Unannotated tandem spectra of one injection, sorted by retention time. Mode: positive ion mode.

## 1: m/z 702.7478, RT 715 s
strong (>30%): 117.0949 175.1364 226.9530 389.2538 447.2935 461.2945 467.3137 504.3283 519.3356 699.4669

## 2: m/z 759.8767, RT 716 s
strong (>30%): 117.0955 175.1381 402.2646 431.2810 438.2895 489.3274 679.4619 740.1735 740.5111 740.8497

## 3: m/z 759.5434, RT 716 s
strong (>30%): 117.0954 402.2620 409.2695 431.2814 438.2898 460.3043 467.3144 518.3442 740.1746 740.5144

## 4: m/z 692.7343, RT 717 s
strong (>30%): 99.0860 117.0963 409.2754 431.2784 467.3104 525.3572 525.8500 533.3467 548.3541 689.2139

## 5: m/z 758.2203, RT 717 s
strong (>30%): 117.0955 175.1367 409.2691 431.2816 447.2952 460.3047 467.3153 505.3380 737.4997 755.1843

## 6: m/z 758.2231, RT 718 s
strong (>30%): 117.0955 389.2541 402.2626 431.2805 460.3046 489.3265 496.3315 518.3491 737.5070 755.1882

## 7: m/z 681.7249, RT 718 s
strong (>30%): 424.2797 475.3070 504.3332 555.3647 584.3843 678.2064 678.4099 678.4647 678.7061 679.4652

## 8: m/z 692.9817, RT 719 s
strong (>30%): 117.0969 226.9567 395.2509 409.2769 431.2785 467.3137 540.3606 540.8625 555.3710 681.4536

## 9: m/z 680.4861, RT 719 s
strong (>30%): 526.3467 676.9649 677.2126 677.4110 677.4628 677.7153 677.9567 678.2070 678.4572 678.7015

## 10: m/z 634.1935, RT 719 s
strong (>30%): 158.9678 226.9555 461.2943 467.3166 631.4062
medium (5-30%): 467.8159 482.3177 496.3291 519.3365 525.3540

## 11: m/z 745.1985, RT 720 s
strong (>30%): 725.5004 725.8347 726.1679
medium (5-30%): 438.2927 447.2957 467.3158 525.3525 679.4663 726.5032 737.5024

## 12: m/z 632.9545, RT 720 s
strong (>30%): 158.9667 226.9561 432.2755 438.2880 467.3113 496.3351 505.3380 525.3541 526.3577 631.4063

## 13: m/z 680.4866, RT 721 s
strong (>30%): 676.9658 677.2122 677.4082 677.4650 677.7108 677.9592 678.2087 678.4568
medium (5-30%): 133.0893 678.4113

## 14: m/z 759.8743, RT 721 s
strong (>30%): 117.0955 402.2616 431.2852 438.2922 460.3050 467.3118 489.3254 496.3324 518.3457 525.3541

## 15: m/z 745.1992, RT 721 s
strong (>30%): 409.2702 438.2911 467.3129 496.3307 525.3530 621.4200 725.4987 725.8358 726.1702 737.5054

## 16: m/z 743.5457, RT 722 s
strong (>30%): 409.2684 438.2887 447.2950 467.3128 496.3318 563.3780 725.5003 737.5021 740.5070 740.8403

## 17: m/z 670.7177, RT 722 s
strong (>30%): 133.0906 226.9552 475.3116 497.3217 504.3290 656.4426 667.2008 667.4536 667.7010 667.9557

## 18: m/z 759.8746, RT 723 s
strong (>30%): 117.0965 402.2628 431.2819 433.2787 460.3053 467.3117 489.3258 496.3322 505.3363 518.3469

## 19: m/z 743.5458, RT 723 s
strong (>30%): 117.0955 409.2688 438.2899 447.2949 467.3108 496.3327 505.3388 679.4594 737.5056 740.5042

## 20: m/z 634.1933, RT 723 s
strong (>30%): 158.9689 226.9553 409.2691 432.2708 438.2912 447.2933 467.3112 490.3110 496.3337 525.3530

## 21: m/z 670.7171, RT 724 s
strong (>30%): 175.1362 410.2624 417.2635 475.3073 504.3291 511.3310 533.3455 562.3692 667.2020 667.4496

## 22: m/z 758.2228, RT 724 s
strong (>30%): 117.0967 409.2701 431.2839 433.2769 460.3030 467.3141 489.3226 496.3302 518.3463 737.5036

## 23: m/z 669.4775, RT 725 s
strong (>30%): 665.9573 666.2096 666.4582 666.7128 666.9598
medium (5-30%): 226.9542 533.3544 569.3790 667.2028 667.4517

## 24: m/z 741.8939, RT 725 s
strong (>30%): 380.2500 409.2701 438.2915 447.2961 467.3121 496.3329 505.3364 525.3531 621.4208 737.5024

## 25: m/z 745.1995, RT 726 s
strong (>30%): 409.2689 438.2910 447.2962 467.3126 496.3333 505.3358 525.3537 621.4211 679.4614 737.5059

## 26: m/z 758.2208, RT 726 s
strong (>30%): 117.0961 175.1372 431.2836 438.2903 447.2948 460.3046 467.3128 489.3250 496.3304 518.3461

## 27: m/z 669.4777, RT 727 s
strong (>30%): 665.9594 666.2100 666.4608 666.7109 666.9570
medium (5-30%): 158.9686 226.9560 417.2677 667.2037 667.4473

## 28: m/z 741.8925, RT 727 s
strong (>30%): 380.2505 409.2695 438.2905 447.2953 467.3116 496.3339 525.3541 621.4222 679.4626 737.5049

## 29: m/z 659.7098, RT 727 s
strong (>30%): 409.2668 438.2858 453.2947 482.8206 496.3311 569.3796 656.1938 656.4450 656.6940 656.9410

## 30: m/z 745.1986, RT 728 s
strong (>30%): 409.2697 438.2909 447.2951 467.3111 496.3330 525.3536 554.3750 621.4203 679.4618 737.5044

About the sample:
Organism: Mus musculus
Acquired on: impact
Study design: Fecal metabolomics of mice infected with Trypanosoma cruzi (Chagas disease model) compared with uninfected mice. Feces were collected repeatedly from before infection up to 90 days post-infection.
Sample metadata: material: feces; latitude and longitude as deposited: 32.84 N, 117.26 W; method: LC-MS C18 positive ESI, maXis Impact; health: Chagas disease (infected); time: day 21 post-infection; infection phase: post; treatment: Trypanosoma cruzi infection (CL+Luc); extract: 50% methanol
Tags: Chagas, fecal, Trypanosoma cruzi
